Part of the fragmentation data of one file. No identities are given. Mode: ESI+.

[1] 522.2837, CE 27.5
strong (>30%): 86.0969 184.0732 185.0768
medium (5-30%): 60.0816 67.0550 81.0705 87.1002 98.9846 124.9999 127.0041 186.0776 337.2732
weak (<5%): 55.0551 69.0706 71.0736 95.0860 104.1072 126.0033

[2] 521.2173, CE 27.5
strong (>30%): 172.9522 190.9626 228.9782 465.1924 521.2184
medium (5-30%): 56.9656 136.9314 154.9414 195.9681 210.9748 213.9775 246.9886 285.0052 303.0149 447.1815
weak (<5%): 184.0736 230.9936 251.9949 311.1893 329.1998 391.1554

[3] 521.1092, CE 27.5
strong (>30%): 178.9926 365.1052
medium (5-30%): 62.9826 118.9718 132.9874 185.0421 203.0525 239.0011
weak (<5%): 88.9980

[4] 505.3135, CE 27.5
strong (>30%): 195.0030 505.3139
medium (5-30%): 55.0551 57.0706 67.0550 69.0706 69.9204 81.0705 83.0862 97.1016 174.9851 213.0016 311.2586
weak (<5%): 57.0344 71.0862 79.0551 91.0549 93.0704 95.0862 105.0702 107.0859 109.1018 231.0112 449.2170

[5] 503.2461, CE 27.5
strong (>30%): 503.2461
weak (<5%): 55.0550 67.0549 69.0342 69.0705 70.0406 70.0461 70.0502 71.0497 79.0549 81.0705 85.0289 91.0546 93.0704 95.0860 97.0288 105.0700 107.0858 119.0854 121.1011 123.1171 127.0396 133.1007 137.0594 146.9738 153.0184 177.0547 203.0519 229.0520 267.0669 285.0786 323.1298 341.1054 341.1953 459.2201 471.2206

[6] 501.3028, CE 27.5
strong (>30%): 501.3027
weak (<5%): 55.0551 56.9655 67.0549 68.0576 69.0344 69.0706 81.0704 83.0496 85.0290 91.0547 93.0704 95.0860 97.0289 105.0704 107.0856 109.1013 119.0857 121.1011 131.0860 133.1009 146.9740 153.0183 177.0546 252.0634 297.1112 339.2471 477.8949 495.9059

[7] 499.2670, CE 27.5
strong (>30%): 499.2664
weak (<5%): 69.0346 81.0704 95.0857 96.9269 98.9756 105.0699 171.9483 355.2161 434.1377

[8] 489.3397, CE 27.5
strong (>30%): 489.3399
weak (<5%): 55.0550 67.0549 79.0548 81.0706 83.0862 91.0547 93.0703 95.0862 105.0704 107.0859 109.1015 119.0856 122.9048 415.1669 471.1605

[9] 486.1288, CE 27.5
strong (>30%): 56.9656 313.0775 331.0884 381.1405 383.1556
medium (5-30%): 199.0636 203.0588 217.0737 223.0638 237.0796 239.0954 241.0747 241.1108 255.0901 257.1056 259.1215 267.0897 279.0899 281.1056 295.0667 297.1010 331.1537 336.0932 349.1682 363.1296 365.1445 399.1509 404.1552 406.1727 445.1049 463.1123 481.1222 486.1297
weak (<5%): 128.9858 146.9964 211.0637

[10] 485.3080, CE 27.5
strong (>30%): 485.3077
weak (<5%): 323.1614

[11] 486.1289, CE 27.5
strong (>30%): 56.9656 313.0779 331.0887 381.1407 383.1555
medium (5-30%): 203.0592 217.0741 223.0637 225.0797 237.0785 239.0954 241.1117 255.0897 257.1058 259.1218 279.0909 281.1054 295.0673 297.1009 331.1574 336.0938 349.1686 363.1291 365.1448 399.1507 404.1566 406.1722 445.1039 463.1136 481.1244
weak (<5%): 71.9525 146.9963 213.0797 241.0736 267.0904 486.1296

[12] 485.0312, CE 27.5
strong (>30%): 261.0307 277.0107 279.0086 282.9994 284.9991 301.0100 302.0126 303.0086 403.0060 443.0230 445.0204
medium (5-30%): 177.0096 219.0199 234.9994 236.9985 259.0002 260.9993 276.9792 278.0116 284.0011 286.0002 304.0104 316.9882 318.9864 319.0202 321.0164 361.0000 401.0132 402.0145 404.0130 418.9685 425.0132 427.0120 444.0231 446.0192 460.9963

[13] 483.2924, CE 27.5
strong (>30%): 483.2923
weak (<5%): 55.0550 81.0703 95.0860 109.1016 133.1010 203.0516 247.0858 303.2297 321.2401

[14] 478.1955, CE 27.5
strong (>30%): 246.1487
medium (5-30%): 228.1381 237.1433
weak (<5%): 55.0551

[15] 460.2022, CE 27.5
strong (>30%): 72.0815 118.0865
medium (5-30%): 55.0551
weak (<5%): 147.0440

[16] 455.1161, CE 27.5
strong (>30%): 112.8959 455.1159
medium (5-30%): 114.8933
weak (<5%): 96.9221 98.9194 170.9429

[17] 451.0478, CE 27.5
strong (>30%): 451.0482
weak (<5%): 65.0856 73.9055 162.0576 292.7866 391.0328 392.2485 403.8212

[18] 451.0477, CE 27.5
strong (>30%): 451.0482
weak (<5%): 65.4083 71.1402 76.4773 80.1220 100.6650 204.6962 220.0761 354.2382

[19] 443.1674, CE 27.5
strong (>30%): 443.1676
weak (<5%): 55.0185 55.0549 56.9656 67.0547 70.0659 76.0215 85.0288 86.0971 145.0289 149.9830 153.0187 199.8904 281.0473

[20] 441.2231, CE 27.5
strong (>30%): 160.0757
medium (5-30%): 98.9757 116.9860 153.0179 177.1021 219.0181 261.0284 279.0382 303.0126
weak (<5%): 56.9655 85.0288 132.0806 134.9962 177.0071 189.0067 201.0071 237.0280

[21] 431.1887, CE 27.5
strong (>30%): 431.1882
weak (<5%): 55.0550 67.0550 69.0341 69.0705 72.0815 79.0548 81.0340 81.0705 85.0289 93.0703 97.0287 109.1011 187.1335 221.0509 243.1593 269.1341 269.1738 299.1450

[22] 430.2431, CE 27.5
strong (>30%): 299.0546 325.0700 353.0651
medium (5-30%): 108.0810 137.0232 165.0181 183.0287 287.0543 297.0750 311.0545 339.0858 365.0649 377.0651 383.0756 395.0758 413.0861
weak (<5%): 135.0440 163.0386 176.1069 207.1378 313.0702 321.0753 329.0652 337.0699 349.0704

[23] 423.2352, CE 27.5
strong (>30%): 423.2352
weak (<5%): 56.9656 67.0549 69.0706 79.0548 81.0341 81.0704 83.0856 85.0291 93.0706 95.0860 105.0702 107.0859 109.0648 109.1014 119.0862 133.1013 135.1170 153.0176 171.1171 203.0526

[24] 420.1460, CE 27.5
strong (>30%): 137.0596 250.9999
medium (5-30%): 122.0363 194.9738 212.9844 235.9768 253.9869 378.1364 420.1462
weak (<5%): 94.0418 292.0258

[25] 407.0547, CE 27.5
strong (>30%): 361.0228 379.0334
medium (5-30%): 325.0009 343.0119 384.0387
weak (<5%): 56.9651

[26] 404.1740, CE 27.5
strong (>30%): 98.9757 116.9861 134.9964 137.0596 235.0275 253.0381 404.1741
medium (5-30%): 56.9656 122.0364 153.0072 226.1115 244.1218 271.0485 276.0541 344.1529
weak (<5%): 158.0122 268.1216

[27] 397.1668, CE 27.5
strong (>30%): 281.0831 299.0938
medium (5-30%): 55.9352 67.0552 72.9378 90.9482 108.9585 186.0122 201.0361 245.0476 322.1103 347.1296 350.9462
weak (<5%): 70.9586 71.9299 81.0705 93.0704 97.0654 105.0704 131.9868 165.0002 267.0679 285.0783 379.1561 397.1667

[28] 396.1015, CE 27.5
strong (>30%): 137.0597
medium (5-30%): 122.0364 396.1023

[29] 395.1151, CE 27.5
strong (>30%): 187.0450 275.0246 395.1169
medium (5-30%): 101.0090 119.0191 131.0189 137.0295 145.0345 149.0296 159.0502 161.0291 163.0455 169.0342 171.0504 173.0300 181.0352 189.0245 199.0450 203.0540 213.0253 215.0533 231.0348 233.0643 287.0245 293.0348 305.0356
weak (<5%): 96.9224 113.0090 133.0347 135.0508 143.0192 155.0198 189.0614 225.0257 243.0364 377.0624

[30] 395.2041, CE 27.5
strong (>30%): 395.2037
weak (<5%): 55.0550 56.9656 67.0548 69.0706 81.0705 83.0860 84.0811 93.0705 95.0860 112.1123 121.1011 134.0451 153.0183 183.1577 196.1340

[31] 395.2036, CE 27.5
strong (>30%): 395.2035
weak (<5%): 55.0549 56.9654 67.0547 79.0548 81.0704 85.0288 91.0547 95.0859 104.9925 107.0858 159.1167

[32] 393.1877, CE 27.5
strong (>30%): 393.1877
weak (<5%): 67.0709 85.9877 250.8320 350.7102 366.9815

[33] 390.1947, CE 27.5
strong (>30%): 56.9656 349.1684 367.1792
medium (5-30%): 128.9857 146.9963 148.0045 185.0487 189.0434 199.0641 203.0592 215.0227 217.0745 225.0794 229.0746 231.0901 247.0851 255.0903 257.0694 258.0769 259.0851 267.0907 269.1053 273.0984 275.0796 276.0876 285.1010 287.1160 331.1571 372.1843 385.1894 390.1912
weak (<5%): 67.0549 71.9526 110.9758 161.0121 252.0899

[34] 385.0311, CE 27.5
strong (>30%): 261.0302 303.0082
medium (5-30%): 177.0094 219.0197 243.0188 260.9992 277.0094 279.0083 284.9976 301.0105 302.0105 304.0108 361.0121 379.0252 385.0336
weak (<5%): 70.0900 119.0191 225.0098 236.9978 258.9996 262.0311 278.0113 280.0085 282.9995 321.0190 343.0213

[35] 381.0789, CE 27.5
strong (>30%): 381.0782
weak (<5%): 62.9825 152.1076 152.1226 158.9642 163.9447 201.0163

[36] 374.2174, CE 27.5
strong (>30%): 333.1906 351.2015
medium (5-30%): 77.0091 95.0194 295.1388 315.1802 352.2047 356.2070 374.2184
weak (<5%): 187.0818 213.0973 241.1284 334.1927 369.1743

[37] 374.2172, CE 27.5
strong (>30%): 351.2011
medium (5-30%): 67.0549 201.0971 213.0964 219.1071 223.0804 224.0902 231.1075 241.0921 242.0996 243.1085 259.1027 260.1111 269.1253 315.1805 333.1902 352.2033 374.2167
weak (<5%): 77.0089 95.0192 131.0186 169.0348 182.0427 215.1131 225.0966 257.1227 264.1068

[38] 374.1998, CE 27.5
strong (>30%): 315.1625 333.1733 351.1841
medium (5-30%): 56.9656 128.9860 146.9964 334.1762 356.1897
weak (<5%): 70.0714 71.9526 110.9760 161.0122 165.0072 189.0433 263.0945 352.1876 374.1999

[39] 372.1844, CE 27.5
strong (>30%): 56.9656 331.1577 349.1684
medium (5-30%): 79.0549 87.0446 146.9964 217.0748 243.0896 261.1006 367.1788 372.1838
weak (<5%): 71.9526 107.0857 128.9860 171.0328 173.0486 189.0431 199.0644 203.0585 225.0430

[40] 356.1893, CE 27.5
strong (>30%): 56.9656 315.1624 333.1734 351.1841
medium (5-30%): 71.9526 128.9860 146.9964 161.0124 165.0064 331.1563 334.1774 356.1903
weak (<5%): 74.9761 84.9603 110.9758 189.0438 203.0596 303.1272 350.9472
